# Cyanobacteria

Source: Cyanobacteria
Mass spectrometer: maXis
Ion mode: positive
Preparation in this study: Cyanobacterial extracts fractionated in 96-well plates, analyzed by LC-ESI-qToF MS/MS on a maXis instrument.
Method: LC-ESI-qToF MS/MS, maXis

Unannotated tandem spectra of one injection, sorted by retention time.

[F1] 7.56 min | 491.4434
[107.085, 587]
[133.090, 387]
[153.134, 649]
[154.143, 362]
[177.105, 375]
[283.170, 599]
[294.227, 350]
[325.198, 343]
[326.722, 343]
[363.711, 356]
[488.303, 412]
[488.356, 812]
[489.298, 999]
[489.815, 493]

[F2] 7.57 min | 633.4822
[167.013, 635]
[172.984, 611]
[285.196, 600]
[291.995, 646]
[404.882, 576]
[509.247, 646]
[521.890, 600]
[525.579, 611]
[527.749, 646]
[586.792, 705]
[605.878, 623]
[612.736, 705]
[624.677, 646]
[631.234, 999]

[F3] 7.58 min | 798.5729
[100.109, 430]
[179.142, 411]
[216.064, 467]
[282.240, 672]
[377.175, 617]
[478.376, 626]
[640.923, 719]
[663.111, 513]
[681.877, 495]
[766.502, 999]
[767.507, 551]
[794.741, 458]
[795.484, 420]
[796.562, 719]

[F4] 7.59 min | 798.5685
[207.141, 317]
[260.159, 317]
[445.072, 306]
[478.368, 375]
[631.631, 306]
[671.460, 485]
[751.011, 294]
[766.507, 999]
[767.509, 306]
[784.289, 312]
[795.551, 340]
[795.596, 294]
[796.471, 294]
[796.535, 421]

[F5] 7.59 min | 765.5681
[164.058, 584]
[349.140, 597]
[424.391, 623]
[466.250, 584]
[474.438, 623]
[478.243, 571]
[548.501, 675]
[595.235, 908]
[627.401, 597]
[663.491, 766]
[753.621, 597]
[762.556, 752]
[763.426, 999]
[763.516, 584]

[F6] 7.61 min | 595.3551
[313.273, 202]
[337.277, 155]
[421.233, 130]
[436.245, 136]
[494.254, 225]
[525.291, 120]
[550.337, 137]
[553.281, 999]
[554.288, 553]
[579.286, 130]
[592.434, 141]
[593.320, 251]
[593.389, 207]
[593.530, 184]

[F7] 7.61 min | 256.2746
[67.922, 648]
[88.877, 756]
[94.103, 635]
[102.091, 581]
[117.964, 648]
[121.097, 999]
[123.076, 635]
[190.160, 594]
[199.010, 770]
[199.915, 675]
[200.203, 567]
[229.035, 581]
[237.145, 581]
[250.312, 702]

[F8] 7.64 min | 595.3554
[105.070, 105]
[129.083, 109]
[429.202, 107]
[494.267, 177]
[553.278, 999]
[554.283, 413]
[555.281, 239]
[557.285, 105]
[575.495, 129]
[592.388, 138]
[592.472, 107]
[592.520, 114]
[593.303, 120]
[593.609, 143]

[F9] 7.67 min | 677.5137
[202.210, 716]
[302.111, 746]
[383.432, 701]
[415.297, 969]
[444.422, 910]
[466.331, 895]
[542.292, 701]
[570.933, 835]
[619.282, 776]
[646.503, 820]
[651.904, 880]
[660.894, 731]
[666.375, 731]
[675.491, 999]

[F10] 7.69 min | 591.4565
[213.131, 72]
[246.176, 78]
[275.196, 91]
[313.275, 89]
[407.711, 72]
[411.363, 999]
[412.367, 455]
[412.417, 81]
[417.263, 81]
[429.375, 148]
[479.381, 71]
[553.280, 89]
[588.474, 87]
[589.421, 356]

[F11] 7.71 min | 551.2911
[213.128, 546]
[295.226, 429]
[421.195, 516]
[421.237, 341]
[423.256, 361]
[460.221, 375]
[477.267, 405]
[505.264, 409]
[522.211, 346]
[523.276, 999]
[533.255, 794]
[534.259, 414]
[549.257, 468]
[549.382, 526]

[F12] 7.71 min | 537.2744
[407.182, 421]
[421.198, 315]
[437.234, 384]
[449.199, 384]
[450.204, 198]
[450.232, 261]
[476.214, 212]
[479.219, 243]
[481.264, 203]
[491.242, 209]
[509.204, 209]
[509.253, 999]
[510.258, 578]
[535.499, 252]

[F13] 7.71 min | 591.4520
[65.014, 59]
[121.106, 56]
[198.141, 59]
[279.199, 90]
[411.360, 999]
[412.362, 342]
[413.364, 119]
[426.333, 57]
[429.370, 125]
[446.354, 56]
[463.290, 54]
[588.310, 65]
[589.428, 304]
[589.485, 75]

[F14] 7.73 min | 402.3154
[91.058, 448]
[134.030, 472]
[189.135, 464]
[240.285, 425]
[249.070, 409]
[320.668, 440]
[333.238, 999]
[338.706, 425]
[341.695, 503]
[346.172, 425]
[366.122, 448]
[382.163, 425]
[399.311, 566]
[399.402, 684]

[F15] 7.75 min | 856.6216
[176.137, 714]
[232.057, 657]
[281.167, 642]
[349.051, 742]
[351.249, 799]
[377.107, 785]
[497.383, 671]
[589.323, 699]
[726.540, 856]
[729.508, 913]
[824.555, 999]
[825.574, 685]
[853.616, 714]
[854.255, 685]

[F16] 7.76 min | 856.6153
[355.206, 320]
[425.208, 359]
[488.853, 320]
[497.380, 418]
[765.289, 379]
[776.628, 385]
[792.500, 346]
[792.580, 333]
[822.947, 326]
[824.546, 353]
[825.560, 999]
[825.610, 627]
[835.062, 333]
[854.600, 353]

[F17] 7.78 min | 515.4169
[197.161, 250]
[244.187, 250]
[262.998, 316]
[267.129, 265]
[272.198, 255]
[327.294, 270]
[368.299, 285]
[380.009, 250]
[435.396, 250]
[437.408, 326]
[454.392, 367]
[454.853, 290]
[512.389, 290]
[513.401, 999]

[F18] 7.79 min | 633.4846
[190.041, 658]
[226.952, 873]
[279.227, 683]
[442.016, 696]
[506.706, 633]
[531.114, 595]
[546.028, 595]
[592.024, 595]
[593.303, 696]
[601.754, 633]
[605.206, 746]
[618.330, 822]
[631.249, 949]
[631.411, 999]

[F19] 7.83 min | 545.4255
[111.972, 915]
[151.109, 866]
[156.106, 749]
[235.129, 849]
[254.175, 932]
[283.099, 866]
[379.184, 999]
[397.770, 799]
[429.825, 766]
[452.214, 766]
[484.378, 866]
[512.219, 782]
[521.818, 766]
[543.442, 832]

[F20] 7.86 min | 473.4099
[183.045, 110]
[192.092, 95]
[323.318, 114]
[333.271, 95]
[345.657, 119]
[356.194, 119]
[359.292, 95]
[375.165, 98]
[375.284, 106]
[385.220, 102]
[401.714, 125]
[439.270, 106]
[447.693, 114]
[471.363, 999]

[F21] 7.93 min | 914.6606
[158.964, 599]
[293.051, 586]
[309.196, 599]
[367.246, 573]
[430.915, 573]
[486.852, 999]
[502.812, 693]
[615.321, 573]
[749.045, 706]
[756.805, 693]
[812.191, 719]
[820.982, 639]
[867.505, 706]
[882.587, 706]

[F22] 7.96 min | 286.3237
[95.082, 587]
[119.086, 761]
[120.092, 888]
[161.127, 745]
[184.018, 999]
[202.170, 745]
[208.154, 618]
[211.982, 602]
[242.086, 697]
[253.119, 903]
[267.156, 745]
[284.159, 587]
[284.291, 618]
[284.341, 808]

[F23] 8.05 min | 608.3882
[200.955, 212]
[226.951, 317]
[414.175, 216]
[421.239, 275]
[422.250, 233]
[485.218, 219]
[547.342, 223]
[550.276, 240]
[551.247, 209]
[564.371, 999]
[565.374, 595]
[598.733, 205]
[605.386, 359]
[605.441, 223]

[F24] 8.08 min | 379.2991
[134.108, 662]
[192.105, 675]
[201.167, 649]
[224.241, 675]
[311.274, 778]
[324.685, 700]
[332.250, 713]
[339.231, 700]
[357.712, 649]
[358.234, 662]
[358.270, 688]
[368.338, 688]
[377.248, 999]
[377.323, 921]

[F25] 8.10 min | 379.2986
[105.067, 691]
[131.001, 580]
[165.069, 666]
[248.175, 617]
[298.906, 666]
[313.202, 765]
[352.263, 715]
[354.332, 592]
[369.186, 678]
[376.276, 999]
[376.790, 703]
[377.268, 789]
[377.325, 641]
[377.391, 715]

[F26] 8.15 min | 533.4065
[117.075, 347]
[222.145, 262]
[269.199, 305]
[302.194, 262]
[399.327, 283]
[421.297, 262]
[465.232, 299]
[473.797, 267]
[482.523, 315]
[522.605, 315]
[530.430, 555]
[530.518, 476]
[531.388, 999]
[531.425, 395]

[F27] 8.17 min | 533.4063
[198.209, 552]
[219.068, 572]
[219.174, 583]
[224.904, 687]
[234.139, 645]
[309.278, 999]
[313.195, 572]
[316.699, 635]
[325.232, 541]
[352.141, 572]
[388.163, 541]
[530.455, 832]
[531.248, 593]
[531.388, 885]

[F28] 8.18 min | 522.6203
[111.046, 999]
[138.067, 505]
[142.998, 574]
[224.212, 620]
[308.060, 643]
[315.153, 517]
[332.748, 517]
[433.369, 528]
[437.231, 528]
[441.248, 528]
[444.784, 574]
[508.502, 551]
[520.372, 517]
[520.467, 678]

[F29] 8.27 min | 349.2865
[214.050, 678]
[241.199, 604]
[250.920, 641]
[281.959, 777]
[288.918, 740]
[289.729, 629]
[317.223, 727]
[321.181, 678]
[323.206, 678]
[323.310, 617]
[327.212, 629]
[338.725, 690]
[347.266, 727]
[347.293, 999]

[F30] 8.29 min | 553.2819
[104.047, 358]
[233.177, 323]
[241.217, 317]
[327.200, 353]
[408.242, 347]
[419.179, 464]
[457.329, 323]
[466.229, 329]
[516.316, 358]
[516.829, 341]
[535.450, 376]
[550.431, 605]
[551.270, 999]
[551.353, 664]
